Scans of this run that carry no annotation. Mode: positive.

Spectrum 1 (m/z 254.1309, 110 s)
[239.1484,100],[89.0582,60],[133.0850,42],[103.0367,28],[207.1209,23],[131.0695,17],[87.0424,8],[177.1083,7],[208.1307,7],[121.0828,6],
[107.0696,4],[104.0781,4],[235.1114,4],[173.1302,3],[215.0898,3],[151.1016,3],[119.0688,3],[254.1302,3],[231.9340,3],[227.1332,2],
[132.0721,2],[228.9001,2],[163.0928,2],[191.0927,2],[182.0619,2],[213.1250,2],[232.0490,2],[237.1209,2]

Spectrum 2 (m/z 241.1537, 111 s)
[89.0584,100],[134.0869,42],[133.0847,23],[178.9633,14],[90.0615,13],[241.1548,13],[196.0432,12],[203.0773,11],[126.0882,11],[154.9814,10],
[91.0645,9],[107.0721,9],[156.0751,9],[160.0905,9],[128.9808,9],[197.1331,9],[239.1413,8],[198.1320,7],[211.9393,7],[236.9192,7],
[101.0682,7],[153.1018,7],[177.1136,6],[234.0588,6]

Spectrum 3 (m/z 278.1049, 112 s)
[276.1129,100],[262.8979,31],[231.1099,19],[263.0898,17],[163.0313,16],[198.0904,16],[254.1349,15],[171.0891,14],[166.0396,14],[181.0071,14],
[213.0876,13],[235.0538,13],[276.1485,13],[212.0759,13],[217.1024,13],[147.0270,12],[127.0795,11],[185.1063,11],[258.0690,11],[231.9356,10],
[242.1905,10],[257.9110,9],[210.8953,9]

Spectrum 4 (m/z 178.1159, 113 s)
[150.0120,100],[119.0339,56],[139.0602,51],[128.9259,47],[96.0894,36],[97.9902,36],[117.0518,36],[132.9542,36],[84.9441,35],[136.9245,33],
[172.9577,31]

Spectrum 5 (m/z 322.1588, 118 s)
[303.1377,100],[305.1495,35],[304.1396,32],[166.0845,27],[130.0562,19],[230.1225,19],[232.8507,18],[114.0898,17],[247.1373,17],[183.0985,16],
[131.0802,15],[272.9639,15],[116.0661,14],[177.1032,14],[221.0777,14],[251.1328,14],[188.9091,14],[190.9976,14],[303.0138,14],[238.1643,13],
[231.1177,12],[259.1080,12],[320.1586,12],[120.0849,12],[205.0404,12],[207.1051,12],[265.9809,12],[239.1676,11]

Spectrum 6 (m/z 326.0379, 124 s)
[326.0396,100],[246.0432,27],[295.0195,26],[279.9922,26],[249.0320,17],[265.0094,16],[260.0150,14],[308.0209,12],[159.0824,11],[163.0851,11],
[280.9956,11],[149.0520,11],[233.0350,11],[110.0719,11],[218.0042,10],[162.0131,9],[262.0464,9],[279.1470,9],[237.0057,9],[201.0139,9],
[263.9959,9],[279.0239,9],[291.1056,9],[86.0939,8],[203.1148,8],[239.0941,8],[296.2094,8],[301.1704,8]

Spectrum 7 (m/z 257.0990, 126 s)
[257.0988,100],[222.1534,11],[129.0989,10],[86.0978,7],[93.0688,6],[168.0594,6],[130.1086,6],[213.0678,6],[254.0284,6],[219.0571,5],
[169.0899,5],[236.9694,5],[205.0336,5],[254.0753,5],[234.1033,5],[143.1140,4],[225.1067,4],[230.2427,4],[235.0604,4],[176.1011,4],
[218.0764,4],[219.0149,4],[139.1127,4],[207.0893,4],[225.0488,4],[187.1175,4],[199.0282,4],[110.0712,4]

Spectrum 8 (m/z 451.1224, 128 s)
[451.1195,100],[449.2082,8],[356.1431,8],[422.1848,7],[434.2109,7],[237.0696,7],[332.7578,7],[443.7043,6],[133.0822,6],[371.1534,5],
[365.0538,5],[414.0884,5],[427.6599,5],[448.1128,5],[395.1453,5],[268.0881,5],[275.1848,5],[284.1839,5],[276.1162,5],[300.1560,5],
[303.1829,5],[339.2173,5],[444.7176,5],[449.1516,5],[120.0785,5],[131.0837,5],[235.0816,5],[364.9525,5]

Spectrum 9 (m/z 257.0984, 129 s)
[257.1010,100],[239.1436,13],[135.0341,9],[209.1288,8],[129.0534,7],[185.1013,7],[197.1232,6],[240.1493,6],[253.0500,6],[156.0751,6],
[215.1787,6],[223.0545,6],[162.0849,6],[163.0847,6],[172.1061,6],[173.0371,5],[86.0923,5],[171.9924,5],[147.1277,5],[177.1048,5],
[190.8961,5],[199.0808,5],[191.0866,4],[227.0609,4],[245.1679,4]

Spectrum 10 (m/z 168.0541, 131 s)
[168.0540,100],[139.0502,17],[84.9602,12],[148.0552,8],[126.0397,4],[93.0309,3],[133.0379,3],[135.0432,2],[149.0623,2],[138.0856,2],
[124.0300,2],[125.0675,2],[109.1056,2],[145.0155,2],[155.0491,2],[146.0404,2],[150.9806,2],[151.0224,2],[120.9782,2],[134.0323,2],
[114.0096,2],[130.0430,1],[118.9999,1],[123.0878,1],[125.9850,1],[123.1150,1],[126.9921,1],[143.9976,1]

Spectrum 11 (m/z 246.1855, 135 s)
[86.0949,100],[246.1859,14],[199.1809,7],[132.1023,7],[244.2171,3],[225.1260,3],[222.0195,2],[182.0628,2],[84.0792,2],[236.0584,2],
[77.0226,2],[212.0925,2],[111.0898,2],[114.0886,2],[162.0512,2]

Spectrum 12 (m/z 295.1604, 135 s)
[136.0750,100],[277.1578,12],[195.1152,7],[119.0473,7],[131.0465,6],[176.9387,6],[248.1655,6],[145.0518,6],[84.0458,6],[194.0357,6],
[136.0412,5],[250.0787,5],[249.1510,5],[87.0428,5],[110.0687,5],[166.0635,4],[137.0784,4],[191.0645,4],[220.0764,4],[191.0481,4],
[277.8669,4],[163.0443,4],[186.1243,4],[250.1459,4],[278.1094,4],[187.1046,4],[187.1402,4],[229.0041,4]

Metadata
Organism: Homo sapiens
Instrument: maXis
Study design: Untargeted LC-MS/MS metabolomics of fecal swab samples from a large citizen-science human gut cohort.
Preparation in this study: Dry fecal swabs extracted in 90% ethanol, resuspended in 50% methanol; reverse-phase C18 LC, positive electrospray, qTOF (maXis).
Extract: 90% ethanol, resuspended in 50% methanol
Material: feces
Clinical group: unhealthy (not otherwise specified)
Data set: AmericanGut3K dataset
